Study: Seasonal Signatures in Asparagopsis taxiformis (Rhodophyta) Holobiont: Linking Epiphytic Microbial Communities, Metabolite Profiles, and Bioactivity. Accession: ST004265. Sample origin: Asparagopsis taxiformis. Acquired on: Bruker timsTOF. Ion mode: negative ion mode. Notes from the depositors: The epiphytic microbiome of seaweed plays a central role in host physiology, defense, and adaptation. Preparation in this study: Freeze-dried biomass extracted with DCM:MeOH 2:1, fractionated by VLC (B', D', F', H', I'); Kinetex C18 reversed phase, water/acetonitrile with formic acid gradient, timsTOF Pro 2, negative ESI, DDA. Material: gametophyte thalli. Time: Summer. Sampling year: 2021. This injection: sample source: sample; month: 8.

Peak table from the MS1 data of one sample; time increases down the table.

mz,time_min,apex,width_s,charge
717.437,10.86,2.7e4,13,1
786.672,10.86,1.6e4,68,-
731.451,10.86,1.3e4,13,-
707.409,10.86,6.7e3,9,-
664.490,10.86,6.3e3,82,-
409.368,10.86,5.6e3,11,1
336.328,10.89,1.9e5,8,1
617.482,10.89,1.3e5,77,1
533.406,10.89,1.1e5,59,-
681.412,10.89,1.9e4,11,1
396.348,10.89,1.7e4,8,-
382.333,10.89,9.4e3,9,-
621.437,10.89,8.1e3,6,-
172.958,10.89,6.9e3,24,-
232.925,10.89,5.9e3,11,-
654.302,10.92,3.3e4,8,-
484.306,10.92,2.1e4,8,1
669.412,10.92,1.1e4,8,1
657.412,10.92,6.9e3,8,-
571.498,10.92,6.6e3,21,1
462.359,10.95,1.6e5,8,1
725.438,10.95,1.0e4,11,1
270.844,10.95,6.0e3,15,-
395.390,10.98,3.4e4,28,1
306.200,10.98,9.1e3,84,-
354.340,10.98,5.6e3,7,-
473.385,11.01,1.8e5,70,1
534.409,11.01,4.5e4,61,1
597.368,11.01,7.9e3,41,1
461.363,11.01,6.9e3,7,-
723.455,11.01,6.3e3,72,1
701.541,11.01,6.1e3,39,1
718.315,11.04,8.4e5,15,1
694.270,11.04,2.1e5,13,1
687.579,11.04,1.8e5,73,1
677.550,11.04,8.8e4,26,1
701.594,11.04,7.7e4,49,1
533.352,11.04,5.3e4,45,1
239.078,11.04,3.6e4,70,1
653.459,11.04,3.6e4,24,1
587.340,11.04,3.5e4,22,1
579.358,11.04,3.5e4,72,1
641.573,11.04,3.1e4,43,1
785.670,11.04,2.5e4,63,-
117.929,11.04,2.2e4,61,-
551.363,11.04,2.2e4,47,1
593.374,11.04,1.6e4,52,1
365.164,11.04,1.5e4,70,1
598.276,11.04,1.5e4,13,1
648.311,11.04,1.4e4,9,1
658.291,11.04,9.9e3,13,1
831.675,11.04,9.7e3,76,-
611.330,11.04,9.6e3,49,1
886.661,11.04,8.9e3,15,1
821.646,11.04,7.8e3,26,1
705.580,11.04,7.5e3,28,1
787.673,11.04,7.2e3,59,1
509.262,11.04,5.8e3,129,1
704.299,11.07,1.0e6,15,1
312.292,11.07,2.6e5,15,1
509.362,11.07,1.6e5,28,1
423.028,11.07,3.9e4,15,1
409.012,11.07,2.3e4,15,1
668.318,11.07,1.1e4,9,1
715.610,11.07,1.0e4,68,1
677.449,11.07,9.6e3,43,1
578.269,11.07,6.2e3,13,-
818.308,11.07,6.2e3,23,-
569.329,11.07,6.1e3,26,1
662.327,11.07,5.7e3,9,-
709.408,11.11,3.1e4,8,1
573.258,11.11,2.8e4,11,1
609.234,11.11,2.1e4,11,1
571.260,11.11,2.1e4,11,1
607.236,11.11,1.3e4,11,1
619.232,11.11,9.3e3,16,1
613.230,11.11,7.3e3,15,1
555.316,11.11,6.9e3,11,-
557.316,11.11,6.7e3,9,-
582.301,11.11,5.4e3,15,-
619.263,11.11,5.3e3,11,-
311.296,11.14,3.5e5,8,-
116.929,11.14,1.8e5,60,-
589.186,11.14,2.7e4,13,1
599.216,11.14,1.6e4,14,1
553.209,11.14,1.3e4,14,1
711.421,11.14,1.2e4,9,1
587.189,11.14,1.2e4,11,1
114.934,11.14,1.0e4,60,-
597.216,11.14,8.0e3,14,1
565.348,11.14,6.9e3,8,-
551.210,11.14,6.6e3,14,1
629.262,11.14,5.6e3,17,1
726.625,11.14,5.4e3,35,1
409.405,11.17,1.6e4,25,1
491.375,11.17,1.2e4,7,-
505.390,11.17,7.3e3,11,-
564.345,11.17,6.1e3,7,-
337.312,11.20,7.2e4,7,1
577.186,11.20,2.7e4,15,1
